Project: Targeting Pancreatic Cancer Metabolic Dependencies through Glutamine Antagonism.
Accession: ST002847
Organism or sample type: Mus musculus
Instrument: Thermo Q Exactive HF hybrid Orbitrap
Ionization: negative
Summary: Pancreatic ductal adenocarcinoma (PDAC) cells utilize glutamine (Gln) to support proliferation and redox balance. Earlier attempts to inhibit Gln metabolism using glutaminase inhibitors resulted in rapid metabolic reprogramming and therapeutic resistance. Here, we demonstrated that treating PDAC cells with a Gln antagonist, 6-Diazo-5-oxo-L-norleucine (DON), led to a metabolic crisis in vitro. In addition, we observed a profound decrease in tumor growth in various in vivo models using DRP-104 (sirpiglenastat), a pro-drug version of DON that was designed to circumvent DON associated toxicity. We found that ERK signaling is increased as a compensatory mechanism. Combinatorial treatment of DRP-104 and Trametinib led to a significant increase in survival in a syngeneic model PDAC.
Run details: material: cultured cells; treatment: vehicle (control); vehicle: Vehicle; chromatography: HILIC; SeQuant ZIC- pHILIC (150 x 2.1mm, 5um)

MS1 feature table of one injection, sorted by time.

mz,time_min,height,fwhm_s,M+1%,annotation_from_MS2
78.918,10.54,1.9e5,19,-,
208.934,10.56,4.5e6,26,-,
210.931,10.56,2.0e6,13,-,
161.056,10.56,6.2e5,9,2,
106.040,10.56,4.3e5,6,-,
87.008,10.56,3.8e5,14,-,
80.964,10.56,3.6e5,68,-,
209.933,10.56,2.7e5,11,-,
259.104,10.56,2.1e5,11,11,
308.098,10.59,8.9e6,13,10,
78.958,10.59,4.3e5,18,-,
191.067,10.62,2.6e6,20,3,
92.927,10.62,2.4e6,21,-,
94.924,10.62,1.8e6,21,-,
286.912,10.62,1.5e6,21,-,
312.908,10.62,1.4e6,13,-,
330.918,10.62,8.4e5,11,15,
314.905,10.62,4.8e5,11,-,
288.908,10.62,4.6e5,21,-,
276.931,10.62,3.4e5,13,-,
311.911,10.62,2.1e5,13,-,
246.057,10.64,1.9e6,21,-,
258.921,10.64,1.2e6,13,-,
275.053,10.64,3.6e5,26,7,
336.898,10.64,3.3e5,13,20,
257.924,10.64,2.3e5,13,-,
313.907,10.64,2.2e5,13,-,
196.064,10.66,6.6e5,20,4,
96.921,10.66,2.4e5,15,-,
80.916,10.66,2.2e5,22,-,
134.893,10.68,2.3e5,33,-,
198.954,10.70,7.8e5,15,-,
232.924,10.73,1.9e6,21,-,
248.054,10.73,6.8e5,20,-,
106.040,10.73,3.1e5,6,-,
195.098,10.79,2.7e5,7,-,
112.984,10.79,2.1e5,22,-,
96.969,10.82,4.3e6,26,1,
172.957,10.82,5.2e5,23,-,
242.079,10.84,1.1e7,11,5,
292.072,10.84,7.4e6,11,6,
347.074,10.84,7.6e5,11,9,
128.034,10.84,7.6e5,20,3,
218.077,10.84,4.2e5,19,7,
215.032,10.87,1.4e7,11,5,
89.023,10.87,1.2e6,50,2,
130.061,10.87,1.1e6,10,3,
195.100,10.87,5.3e5,8,6,
195.002,10.87,4.9e5,11,7,
299.024,10.87,3.2e5,12,-,
195.050,10.90,3.0e7,12,6,
118.050,10.90,8.2e6,18,-,
102.018,10.90,2.2e5,18,-,
171.005,10.93,4.2e6,14,2,
132.867,10.93,2.4e6,50,-,
197.021,10.93,5.1e5,13,-,
154.061,10.95,8.4e6,16,3,
318.095,10.95,7.7e5,14,7,
256.095,10.95,6.4e5,13,5,
163.035,10.95,3.0e5,11,-,
163.072,10.98,1.4e7,17,-,
74.024,10.98,6.0e5,18,-,
123.060,11.01,1.1e6,17,-,
162.069,11.01,3.7e5,16,-,
163.111,11.01,3.0e5,16,-,
106.040,11.01,2.0e5,7,-,
231.098,11.03,6.3e5,13,5,
163.034,11.03,2.3e5,7,7,
346.055,11.09,3.0e5,13,-,
88.039,11.15,2.5e6,30,2,
208.934,11.17,1.0e6,17,-,
92.046,11.17,5.2e5,12,-,
210.931,11.17,3.5e5,16,-,
166.053,11.25,1.9e6,138,-,
123.901,11.25,1.4e6,106,-,
125.899,11.25,8.4e5,25,13,
139.983,11.28,3.5e5,11,-,
128.009,11.32,2.1e6,18,1,
131.045,11.32,5.6e5,11,-,
154.946,11.32,3.9e5,13,-,
170.996,11.32,2.3e5,49,-,
172.957,11.34,1.1e6,15,-,
218.066,11.38,7.8e5,10,5,
328.058,11.46,1.1e6,16,7,
165.018,11.48,1.2e7,14,8,
121.028,11.48,5.2e6,14,4,
305.978,11.48,7.3e5,10,11,
145.061,11.50,2.6e6,16,3,
635.140,11.50,3.0e5,11,21,
152.533,11.50,2.3e5,15,-,
306.076,11.52,5.5e7,17,11,
613.158,11.52,2.2e5,11,27,
272.088,11.54,1.1e6,14,8,
288.065,11.54,2.9e5,14,11,
453.071,11.62,2.0e5,15,13,
431.091,11.64,3.8e6,12,8,
231.062,11.64,2.5e6,12,6,
188.056,11.66,3.3e5,10,5,
124.006,11.68,1.0e7,15,1,
161.045,11.68,2.9e5,10,5,
306.171,11.68,2.6e5,13,12,
261.072,11.71,1.7e6,12,5,
125.899,11.71,3.7e5,14,-,
243.061,11.71,3.1e5,12,7,
172.957,11.71,3.0e5,12,-,
271.003,11.71,2.3e5,11,-,
131.045,11.75,9.0e5,10,1,
146.077,11.84,9.5e5,12,5,
134.048,11.84,6.9e5,12,-,
193.035,11.84,2.5e5,18,7,
146.045,11.87,4.4e7,15,6,
128.034,11.87,6.7e6,15,3,
102.055,11.87,4.0e6,15,2,
147.042,11.87,1.6e6,12,2,
315.080,11.87,6.4e5,11,9,
107.065,11.87,4.5e5,12,-,
188.962,11.87,2.6e5,10,-,
152.059,11.89,7.2e6,15,-,
151.062,11.89,9.2e5,12,-,
110.984,11.89,8.0e5,12,-,
78.958,11.91,1.4e6,32,-,
168.027,11.91,4.9e5,16,-,
265.082,11.91,4.5e5,13,11,
200.055,11.93,2.2e5,13,7,
146.012,11.95,6.9e5,8,-,
76.969,12.00,9.0e5,264,-,
343.090,12.00,5.5e5,12,9,
321.129,12.02,2.7e5,13,12,
133.026,12.04,8.0e5,6,2,
182.058,12.04,7.2e5,25,3,
132.866,12.07,7.1e5,6,-,
134.864,12.07,6.9e5,6,-,
132.002,12.07,3.6e5,7,5,
137.069,12.07,2.6e5,12,-,
244.058,12.07,2.0e5,22,7,
74.024,12.10,1.0e6,9,-,
132.029,12.12,2.3e7,15,4,
137.039,12.12,1.2e7,15,-,
174.040,12.12,3.9e6,13,3,
88.039,12.12,2.5e6,16,-,
136.042,12.12,2.3e6,15,-,
300.049,12.12,1.2e6,16,5,
115.002,12.12,3.8e5,15,-,
214.048,12.15,2.3e6,15,3,
92.046,12.15,1.2e6,15,-,
133.026,12.15,1.0e6,8,2,
136.036,12.15,2.2e5,12,-,
114.018,12.15,2.2e5,13,-,
137.011,12.15,2.1e5,16,-,
132.057,12.19,4.2e5,8,-,
132.002,12.21,4.3e5,12,-,
558.063,12.24,1.7e6,13,11,
104.034,12.24,1.5e6,15,1,
307.114,12.24,8.3e5,12,7,
108.041,12.26,5.9e5,12,-,
147.029,12.26,4.8e5,12,-,
171.005,12.30,3.1e6,13,1,
229.011,12.36,7.4e6,14,4,
211.001,12.36,9.1e5,13,3,
306.989,12.36,3.1e5,11,4,
459.030,12.36,1.9e5,9,10,
273.038,12.38,1.1e6,12,5,
270.968,12.38,6.3e5,10,1,
128.009,12.40,6.7e5,19,-,
217.082,12.40,2.0e5,10,-,
125.899,12.43,4.3e5,33,-,
172.957,12.45,3.2e5,17,-,
323.028,12.47,3.7e5,12,7,
170.996,12.47,3.2e5,30,-,
139.006,12.47,2.9e5,21,-,
313.044,12.49,8.0e5,11,5,
606.074,12.51,5.7e6,13,17,
302.533,12.51,2.3e5,14,-,
258.038,12.54,2.3e6,12,4,
112.039,12.54,6.9e5,17,3,
115.043,12.54,6.7e5,17,2,
613.138,12.54,5.7e5,15,18,
426.021,12.54,4.9e5,20,-,
360.015,12.64,2.9e5,12,9,
364.022,12.64,2.8e5,13,5,
168.990,12.69,7.3e6,14,2,
117.018,12.69,6.6e5,12,2,
248.956,12.69,3.5e5,12,-,
338.988,12.71,1.4e7,12,6,
96.968,12.71,1.1e7,17,-,
78.958,12.71,3.8e6,18,-,
398.955,12.71,2.6e6,12,4,
380.944,12.71,1.7e6,12,4,
147.029,12.73,7.3e5,16,2,
246.968,12.76,2.0e6,20,2,
228.957,12.76,1.3e6,18,2,
96.986,12.76,2.7e5,5,-,
174.946,12.78,1.0e6,20,-,
399.009,12.82,9.8e5,11,5,
324.945,12.82,8.4e5,13,-,
280.103,12.84,2.1e5,13,9,
203.067,12.88,2.8e5,11,4,
229.011,12.95,5.5e6,21,4,
128.009,12.95,1.2e6,17,1,
172.957,12.95,1.1e6,16,-,
270.968,12.95,1.1e6,13,-,
306.989,12.95,8.8e5,13,-,
459.030,12.95,2.7e5,20,9,
384.966,12.95,2.5e5,11,7,
260.088,12.95,2.2e5,12,8,
154.946,12.98,4.3e5,13,-,
233.077,12.98,4.0e5,13,5,
125.899,12.98,3.2e5,24,-,
101.023,13.08,6.9e5,12,-,
145.013,13.11,1.2e6,12,2,
355.040,13.15,5.5e5,8,8,
170.996,13.15,2.6e5,52,-,
333.059,13.18,4.9e7,14,10,
563.077,13.18,8.4e5,10,13,
667.124,13.23,1.3e6,7,16,
333.168,13.23,7.0e5,12,8,
332.946,13.23,4.5e5,7,17,
593.088,13.25,9.0e5,7,16,
96.985,13.25,2.4e5,5,-,
96.959,13.27,4.5e5,4,-,
326.988,13.27,2.6e5,8,7,
259.022,13.29,6.3e6,26,4,
356.998,13.31,1.0e6,20,5,
96.986,13.34,7.2e5,7,-,
78.971,13.34,4.7e5,12,-,
158.924,13.34,3.9e5,6,-,
78.945,13.34,3.0e5,8,-,
176.977,13.34,2.6e5,12,-,
176.892,13.36,2.6e5,6,-,
96.968,13.38,2.9e7,27,0,
78.958,13.38,1.5e7,29,-,
414.845,13.38,1.8e6,15,3,
334.879,13.38,1.7e6,48,-,
512.821,13.38,7.4e5,16,4,
176.935,13.41,1.3e7,23,-,
194.946,13.41,1.1e7,24,0,
292.923,13.41,1.2e6,21,-,
158.924,13.41,4.4e5,14,-,
78.970,13.43,3.1e5,8,-,
78.945,13.45,4.7e5,10,-,
132.985,13.45,4.7e5,5,-,
133.013,13.54,2.6e7,13,3,
179.055,13.54,4.1e6,14,3,
115.002,13.54,2.6e6,13,2,
96.951,13.54,5.7e5,12,-,
96.986,13.54,5.6e5,7,-,
314.904,13.54,4.0e5,44,-,
78.945,13.54,3.5e5,9,-,
78.971,13.54,3.4e5,8,-,
176.893,13.54,2.0e5,9,-,
289.032,13.56,1.4e6,13,5,
266.967,13.56,4.7e5,21,3,
71.013,13.56,2.5e5,12,-,
168.990,13.58,8.6e6,16,2,
96.985,13.58,4.8e5,9,-,
132.985,13.58,4.0e5,10,-,
133.040,13.60,4.6e5,9,-,
338.988,13.62,5.7e5,12,5,
535.036,13.71,5.6e5,16,15,
78.971,13.71,2.5e5,12,-,
96.951,13.73,3.9e5,13,-,
96.986,13.75,2.0e5,9,-,
96.986,13.78,3.5e5,9,-,
565.047,13.80,1.0e7,16,15,Uridine diphosphate glucose; C15H24N2O17P2 [M-H]-
96.951,13.84,3.2e5,18,-,
96.986,13.88,2.8e5,6,-,
216.928,13.93,3.4e5,48,-,
198.917,13.93,2.2e5,50,-,
125.899,13.95,2.1e5,26,-,
254.913,13.97,2.2e6,66,-,
236.902,13.97,1.8e6,79,-,
314.880,13.99,6.0e5,51,-,
296.869,13.99,2.3e5,52,-,
402.994,14.03,1.8e6,31,6,
125.899,14.05,2.1e5,9,-,
393.010,14.07,1.1e6,15,5,
276.006,14.07,4.7e5,15,-,
271.999,14.10,4.7e5,15,3,
96.951,14.14,2.3e5,17,-,
259.022,14.16,1.2e7,16,6,
356.999,14.16,2.3e6,16,4,
416.965,14.16,4.0e5,14,5,
519.051,14.19,1.2e6,9,10,
241.011,14.19,5.3e5,11,4,
259.097,14.21,2.0e5,8,6,
425.080,14.25,2.1e5,16,11,
445.014,14.27,3.1e5,12,9,
106.040,14.32,2.2e5,5,-,
262.962,14.34,5.3e5,17,-,
139.006,14.47,3.2e5,65,-,
174.946,14.49,1.8e6,56,-,
234.913,14.49,7.1e5,30,-,
170.996,14.51,3.3e5,84,-,
184.985,14.58,6.5e6,34,2,
306.908,14.58,2.9e5,13,-,
370.977,14.58,2.2e5,14,5,
226.941,14.62,1.1e6,19,2,
252.924,14.64,2.4e5,30,-,
128.009,14.71,3.5e5,46,-,
271.057,14.75,3.1e5,10,8,
289.067,14.75,2.7e5,10,8,
125.899,14.77,3.2e5,49,-,
306.076,14.79,1.1e6,41,-,
611.144,14.90,3.0e6,15,20,
305.068,14.90,9.0e5,14,-,
114.935,14.96,1.9e5,138,-,
261.072,15.07,3.4e5,15,6,
229.046,15.07,2.2e5,13,5,
244.952,15.09,9.7e5,15,1,
247.056,15.09,2.4e5,13,6,
156.935,15.09,2.3e5,14,-,
78.958,15.11,5.9e6,18,-,
166.974,15.11,4.7e6,16,1,
334.957,15.11,9.2e5,10,3,
148.963,15.13,5.0e5,11,-,
88.987,15.16,1.5e6,17,1,
96.942,15.22,2.4e5,5,-,
176.925,15.24,8.6e5,8,-,
273.001,15.24,4.0e5,9,4,
264.942,15.27,1.6e6,8,2,
282.952,15.27,3.5e5,8,-,
216.918,15.27,2.1e5,8,-,
370.968,15.29,6.0e5,8,4,
96.976,15.33,1.4e6,4,-,
194.976,15.33,4.8e5,12,-,
96.976,15.38,2.0e6,5,-,
176.916,15.38,2.1e5,13,-,
195.926,15.40,2.0e5,14,-,
96.959,15.42,7.4e7,16,0,
194.927,15.42,2.5e7,16,0,
216.909,15.42,2.9e6,17,-,
97.958,15.42,3.9e5,15,-,
79.956,15.42,1.9e5,17,-,
336.858,15.45,4.4e5,14,-,
96.976,15.47,1.9e6,9,-,
96.942,15.47,1.5e6,6,-,
194.977,15.47,4.3e5,13,-,
194.878,15.47,3.9e5,11,-,
96.942,15.49,1.7e6,8,-,
118.941,15.55,3.6e5,25,-,
174.936,15.57,2.6e6,28,-,
173.008,15.57,1.3e6,13,2,
85.028,15.57,3.9e5,12,4,
129.018,15.60,9.0e5,12,2,
111.007,15.60,2.5e5,12,-,
216.918,15.60,2.1e5,10,-,
96.976,15.62,4.4e5,9,-,
96.942,15.62,3.8e5,7,-,
252.914,15.62,2.5e5,11,-,
194.936,15.62,1.9e5,7,-,
125.899,15.70,2.3e5,28,-,
139.006,15.75,3.0e5,16,-,
184.985,15.77,5.5e5,20,2,
170.996,15.77,2.1e5,22,-,
96.968,15.84,2.4e6,128,-,
234.913,15.84,6.5e5,94,-,
252.924,15.84,2.3e5,94,-,
174.946,15.86,1.4e6,103,-,
190.971,16.02,3.4e5,19,6,
191.066,16.02,3.0e5,7,7,
111.008,16.06,2.3e6,45,-,
191.019,16.09,1.7e7,45,7,
173.008,16.11,3.0e5,36,-,
191.067,16.13,3.4e5,20,-,
190.970,16.35,2.0e5,13,-,
306.076,16.57,8.1e5,122,-,
125.899,16.62,1.9e5,53,-,
114.935,16.68,1.9e5,87,-,
386.033,16.75,1.5e6,15,6,
338.988,16.77,7.7e5,30,3,
579.026,16.82,9.5e5,13,10,
96.959,16.82,6.1e5,50,-,
139.006,16.97,2.4e5,72,-,
125.899,17.13,2.0e5,70,-,
328.045,17.27,2.0e5,27,12,
116.927,18.41,1.5e6,142,-,
194.905,18.41,1.2e6,127,-,
128.009,18.86,2.0e6,443,2,
145.097,19.28,1.1e6,27,2,
153.111,19.30,8.1e5,25,-,
112.936,19.61,7.6e5,14,-,
131.081,20.22,3.2e5,25,-,
173.103,20.24,1.4e6,30,-,
183.112,20.30,1.7e6,30,-,
138.092,20.32,2.9e5,21,-,
114.935,20.65,1.9e5,11,-,
232.924,22.06,3.6e5,205,-,
154.946,22.25,1.2e6,380,-,
172.957,22.68,2.9e6,381,-,
173.957,22.96,2.5e5,268,8,
94.979,23.00,4.1e6,822,0,
95.979,23.49,2.1e5,450,-,
94.992,24.36,2.6e5,144,-,
107.933,24.44,2.9e5,544,-,
105.935,24.48,7.1e5,661,-,
121.932,24.59,3.1e5,9,-,
78.062,24.59,2.7e5,9,-,
162.921,24.62,2.3e6,8,-,
228.868,24.62,1.5e6,8,-,
122.941,24.62,8.0e5,11,-,
